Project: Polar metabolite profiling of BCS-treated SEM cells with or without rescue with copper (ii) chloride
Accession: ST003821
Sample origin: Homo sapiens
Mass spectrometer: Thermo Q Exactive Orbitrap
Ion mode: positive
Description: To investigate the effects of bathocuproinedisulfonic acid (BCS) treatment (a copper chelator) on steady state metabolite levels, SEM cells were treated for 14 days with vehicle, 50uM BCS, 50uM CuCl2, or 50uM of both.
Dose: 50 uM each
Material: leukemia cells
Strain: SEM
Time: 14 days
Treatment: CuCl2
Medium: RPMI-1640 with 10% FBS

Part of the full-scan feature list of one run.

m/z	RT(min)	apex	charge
238.891	19.15	7.8e4	-
309.226	19.15	7.1e4	-
666.688	19.15	6.4e4	-
766.639	19.15	5.9e4	-
216.868	19.17	7.1e5	-
420.750	19.17	2.1e5	-
304.247	19.17	2.0e5	-
218.866	19.17	1.4e5	-
644.705	19.17	1.1e5	-
682.657	19.17	9.7e4	-
544.753	19.17	9.5e4	-
558.661	19.17	9.0e4	-
606.752	19.17	8.7e4	-
421.172	19.17	8.4e4	-
582.706	19.17	8.1e4	-
422.748	19.17	7.2e4	-
212.912	19.17	7.0e4	-
266.151	19.17	6.9e4	-
282.146	19.17	6.5e4	-
260.857	19.20	1.8e5	-
360.813	19.20	1.5e5	-
340.803	19.20	1.2e5	-
476.717	19.20	9.7e4	-
400.766	19.20	8.6e4	-
782.614	19.20	8.5e4	-
160.908	19.20	7.5e4	-
620.660	19.20	6.5e4	-
356.777	19.22	2.2e5	-
560.723	19.22	1.5e5	-
744.661	19.22	8.5e4	-
115.075	19.22	8.2e4	-
624.720	19.22	8.2e4	-
116.071	19.22	6.8e4	-
157.122	19.22	6.4e4	-
233.078	19.22	6.0e4	-
354.779	19.25	5.2e5	-
398.768	19.25	2.5e5	-
172.919	19.25	1.8e5	-
660.679	19.25	1.6e5	-
372.750	19.25	1.5e5	-
622.722	19.25	1.4e5	-
429.238	19.25	1.3e5	1
498.725	19.25	1.3e5	-
152.128	19.25	1.3e5	-
576.698	19.25	1.2e5	-
760.630	19.25	1.2e5	-
278.829	19.25	1.1e5	-
662.678	19.25	1.0e5	-
151.112	19.25	1.0e5	-
338.830	19.25	9.2e4	-
228.232	19.25	9.1e4	-
574.635	19.25	8.0e4	-
600.679	19.25	7.5e4	-
457.270	19.25	7.3e4	-
494.689	19.25	7.0e4	-
318.782	19.25	6.8e4	-
882.570	19.25	6.2e4	-
700.631	19.25	6.1e4	-
898.547	19.25	6.0e4	-
343.143	19.25	6.0e4	-
87.044	19.25	5.9e4	-
209.154	19.25	5.9e4	-
232.842	19.27	4.7e5	-
276.831	19.27	4.0e5	-
376.786	19.27	2.8e5	-
180.871	19.27	2.5e5	-
436.724	19.27	2.2e5	-
138.919	19.27	2.1e5	-
460.769	19.27	1.5e5	-
234.840	19.27	1.3e5	-
598.680	19.27	1.2e5	-
176.883	19.27	1.1e5	-
514.699	19.27	9.8e4	-
416.740	19.27	9.0e4	-
438.722	19.27	8.5e4	-
762.630	19.27	7.7e4	-
800.588	19.27	7.4e4	-
860.588	19.27	6.7e4	-
636.634	19.27	6.5e4	-
194.877	19.27	6.5e4	-
578.696	19.27	6.4e4	-
94.932	19.27	6.4e4	-
462.767	19.27	6.1e4	-
316.784	19.30	4.1e5	-
370.752	19.30	3.7e5	-
414.742	19.30	2.4e5	-
176.869	19.30	1.5e5	-
676.648	19.30	1.2e5	-
378.784	19.30	1.1e5	-
254.865	19.30	1.0e5	-
678.648	19.30	7.9e4	-
679.652	19.30	6.2e4	-
780.608	19.30	6.0e4	-
476.743	19.32	1.8e5	-
638.696	19.32	1.3e5	-
492.691	19.32	9.8e4	-
698.632	19.32	9.8e4	1
640.695	19.32	9.2e4	-
776.604	19.32	7.5e4	-
73.065	19.32	7.0e4	-
171.102	19.32	6.9e4	-
454.696	19.32	6.8e4	-
228.885	19.32	6.2e4	-
243.980	19.35	2.2e5	-
452.698	19.35	1.3e5	-
198.923	19.35	1.2e5	-
478.741	19.35	8.9e4	-
562.721	19.35	7.3e4	-
614.651	19.35	6.8e4	-
250.843	19.35	6.0e4	-
536.683	19.38	1.1e5	-
798.589	19.38	1.1e5	-
680.651	19.38	6.2e4	-
211.097	19.40	9.4e4	-
322.831	19.63	2.1e5	-
89.115	19.66	6.0e4	-
234.923	19.66	5.9e4	-
266.866	19.68	2.9e5	-
87.092	19.68	1.0e5	-
388.803	19.68	8.9e4	-
306.857	19.71	1.7e5	-
127.075	19.71	7.4e4	-
188.129	19.71	6.9e4	-
312.899	19.73	1.3e5	-
250.891	19.76	1.8e5	-
184.920	19.76	1.4e5	-
218.896	19.76	6.7e4	-
102.091	19.76	6.4e4	-
156.102	19.76	6.0e4	-
290.884	19.79	1.1e5	-
190.107	19.79	7.4e4	-
290.918	19.79	6.7e4	-
454.813	19.79	6.4e4	-
120.024	19.81	1.7e5	-
194.085	19.81	8.9e4	-
193.134	19.81	7.7e4	-
160.133	19.81	6.3e4	-
89.107	19.86	3.8e5	-
86.060	19.86	9.7e4	-
119.040	19.89	2.1e5	-
97.991	19.89	1.3e5	-
168.946	19.89	8.2e4	-
390.876	19.91	1.5e5	-
164.067	19.91	1.2e5	-
438.839	19.91	9.7e4	-
297.959	19.91	9.3e4	-
274.994	19.91	9.0e4	-
140.972	19.91	7.1e4	-
186.944	19.91	7.0e4	-
378.899	19.91	6.8e4	-
171.102	19.91	6.2e4	-
197.017	19.94	1.8e5	-
296.925	19.94	1.7e5	-
233.968	19.94	1.3e5	-
218.949	19.94	8.9e4	-
378.872	19.94	8.0e4	-
352.920	19.94	6.9e4	-
175.119	19.94	6.3e4	-
452.880	19.94	6.2e4	-
136.950	19.94	6.1e4	-
234.918	19.97	1.3e5	-
273.960	19.97	1.0e5	-
216.011	19.97	6.2e4	-
1088.665	28.42	8.3e4	-
1061.644	28.44	1.3e5	-
1089.671	28.44	7.6e4	-
1062.648	28.50	5.9e4	-
1060.641	28.51	1.5e5	-
1043.612	28.53	7.5e4	1
